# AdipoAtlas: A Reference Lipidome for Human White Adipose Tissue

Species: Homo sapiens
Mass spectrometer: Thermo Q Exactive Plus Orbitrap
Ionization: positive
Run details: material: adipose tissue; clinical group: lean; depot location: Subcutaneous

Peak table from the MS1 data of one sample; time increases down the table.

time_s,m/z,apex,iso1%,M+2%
63,474.335,1.4e6,49,-
63,916.150,3.6e5,-,-
63,761.594,5.5e5,-,-
63,152.118,4.7e5,-,-
63,300.190,4.4e5,-,-
63,157.097,3.7e5,-,-
63,760.505,3.5e5,-,-
63,167.093,3.4e5,-,-
64,460.821,1.7e6,-,-
64,660.489,1.2e6,-,-
64,902.604,1.2e6,-,-
64,846.614,8.3e5,45,-
64,766.559,4.0e5,-,-
64,409.331,3.7e5,-,-
64,776.563,3.5e5,-,-
64,758.581,3.2e5,-,-
64,283.182,2.8e5,-,-
65,167.129,8.5e5,-,-
65,194.140,5.8e5,-,-
65,448.781,5.5e5,47,-
65,605.551,4.5e5,-,-
65,464.228,4.5e5,-,-
65,690.463,1.2e6,28,-
65,509.858,5.7e5,-,-
65,437.790,5.2e5,78,-
65,718.494,4.5e5,-,-
65,634.946,3.6e5,-,-
65,498.382,3.5e5,-,-
65,214.084,3.4e5,-,-
65,186.112,3.1e5,-,-
66,328.233,2.5e6,18,-
66,321.131,1.7e6,14,-
66,732.547,1.6e6,46,-
66,746.561,1.3e6,35,-
66,766.531,1.2e6,47,-
66,288.253,7.2e5,-,-
66,432.288,5.2e5,-,-
66,670.975,5.0e5,-,-
66,235.012,4.3e5,-,-
66,661.493,4.2e5,-,-
66,465.231,4.1e5,-,-
66,751.481,3.7e5,-,-
66,930.166,3.3e5,-,-
66,589.326,2.9e5,-,-
66,878.599,2.9e5,-,-
66,729.518,2.7e5,-,-
66,818.583,2.3e6,49,14
66,411.222,1.6e6,27,-
66,862.625,1.3e6,63,20
66,269.159,8.8e5,-,-
66,483.335,8.4e5,-,-
66,461.322,7.6e5,-,-
66,946.630,7.4e5,53,-
66,432.324,6.0e5,-,-
66,235.129,5.0e5,-,-
66,247.210,4.8e5,-,-
66,418.810,4.7e5,-,-
66,1041.843,4.5e5,-,-
66,752.515,4.0e5,-,-
66,326.305,3.9e5,-,-
66,788.608,3.7e5,-,-
66,317.211,3.3e5,-,-
66,450.342,3.1e5,-,-
66,442.265,3.0e5,-,-
66,286.201,2.9e5,-,-
66,294.206,2.9e5,-,-
67,496.348,1.8e6,57,-
67,521.355,1.1e6,27,-
67,509.356,9.1e5,-,-
67,718.531,7.3e5,52,-
67,692.988,5.9e5,-,-
67,902.134,5.7e5,-,-
67,872.629,5.5e5,-,-
67,381.143,5.4e5,-,-
67,253.180,5.2e5,-,-
67,916.654,3.5e5,-,-
67,189.055,3.4e5,-,-
67,395.780,2.6e5,-,-
67,412.306,2.5e5,-,-
67,404.293,2.0e6,18,-
67,656.959,5.8e5,-,-
67,707.004,4.5e5,-,-
67,324.207,3.1e5,-,-
67,184.144,3.0e5,-,-
67,679.474,2.9e5,-,-
67,532.333,2.8e5,-,-
67,860.666,2.6e5,-,-
68,192.123,1.1e6,-,-
68,418.309,7.4e5,-,-
68,923.646,4.2e5,-,-
68,406.771,3.3e5,-,-
68,301.198,3.3e5,-,-
68,705.518,3.2e5,-,-
68,215.089,3.2e5,-,-
68,161.065,7.1e5,-,-
68,469.821,3.8e5,-,-
68,255.064,3.7e5,-,-
68,416.285,2.7e5,-,-
69,402.270,9.3e5,-,-
69,303.209,3.1e5,-,-
69,204.185,3.0e5,-,-
69,249.097,3.0e5,-,-
69,423.276,2.5e5,-,-
69,404.795,8.4e5,-,-
69,467.345,8.0e5,63,-
69,425.334,5.0e5,-,-
69,176.093,4.6e5,-,-
69,518.317,3.8e5,-,-
69,154.097,3.2e5,-,-
69,974.662,3.1e5,-,-
69,177.114,2.6e5,-,-
70,439.350,6.4e5,-,-
70,706.502,4.3e5,-,-
70,1105.845,3.5e5,-,-
70,179.093,2.6e5,-,-
70,588.323,9.9e5,24,-
70,700.985,9.9e5,-,-
70,404.311,9.0e5,56,-
70,810.557,7.4e5,47,-
70,286.186,6.6e5,-,-
70,300.281,6.3e5,-,-
70,356.352,5.2e5,-,-
70,300.299,4.8e5,-,-
70,297.154,4.8e5,-,-
70,438.342,4.4e5,-,-
70,411.319,4.2e5,-,-
70,338.421,3.7e5,-,-
70,338.622,3.7e5,-,-
70,423.025,3.4e5,-,-
70,520.395,3.4e5,-,-
70,657.461,2.6e5,-,-
71,153.113,2.1e6,-,-
71,397.303,1.7e6,43,-
71,454.337,1.5e6,46,-
71,165.114,1.4e6,-,-
71,678.471,1.3e6,63,-
71,568.457,1.0e6,34,-
71,704.515,7.6e5,-,-
71,692.486,7.4e5,31,-
71,728.515,6.4e5,78,-
71,298.186,6.4e5,-,-
71,418.264,6.1e5,-,-
71,468.971,5.9e5,-,-
71,414.295,5.8e5,-,-
71,512.277,4.9e5,-,-
71,890.640,4.6e5,60,-
71,233.165,4.3e5,-,-
71,461.410,3.9e5,-,-
71,789.555,3.7e5,-,-
71,456.280,3.2e5,-,-
71,166.098,3.2e5,-,-
71,938.163,3.1e5,-,-
71,289.137,2.8e5,-,-
71,270.279,2.7e5,-,-
71,763.536,2.5e5,-,-
71,918.599,1.8e6,64,19
71,518.361,1.4e6,66,-
71,230.129,8.5e5,-,-
71,295.190,7.0e5,-,-
71,494.238,3.9e5,-,-
71,459.803,3.9e5,-,-
71,241.180,3.3e5,-,-
71,762.521,3.1e5,-,-
71,848.557,2.9e5,-,-
72,429.252,2.5e6,14,-
72,540.426,2.3e6,32,-
72,328.212,1.4e6,21,-
72,297.242,1.0e6,26,-
72,862.608,9.5e5,38,-
72,776.573,9.0e5,57,-
72,295.227,8.7e5,-,-
72,734.489,8.3e5,38,-
72,714.499,7.7e5,89,-
72,454.301,6.6e5,57,-
72,313.237,6.5e5,-,-
72,828.544,6.2e5,52,-
72,334.295,6.1e5,-,-
72,790.588,5.3e5,46,-
72,358.368,4.3e5,-,-
72,351.980,3.4e5,-,-
72,593.412,3.3e5,-,-
72,199.133,3.3e5,-,-
72,301.216,3.1e5,-,-
72,213.149,3.1e5,-,-
72,315.253,2.9e5,-,-
72,257.175,2.7e5,-,-
72,239.994,2.6e5,-,-
72,834.578,2.7e6,-,-
72,565.381,8.4e5,35,-
72,269.211,7.1e5,-,-
72,788.551,7.0e5,-,-
72,470.794,6.7e5,-,-
72,330.227,6.2e5,-,-
72,390.295,5.4e5,-,-
72,417.793,5.4e5,-,-
72,215.128,5.0e5,-,-
72,239.164,4.7e5,-,-
72,333.167,4.7e5,-,-
72,181.122,4.3e5,-,-
72,317.269,4.2e5,-,-
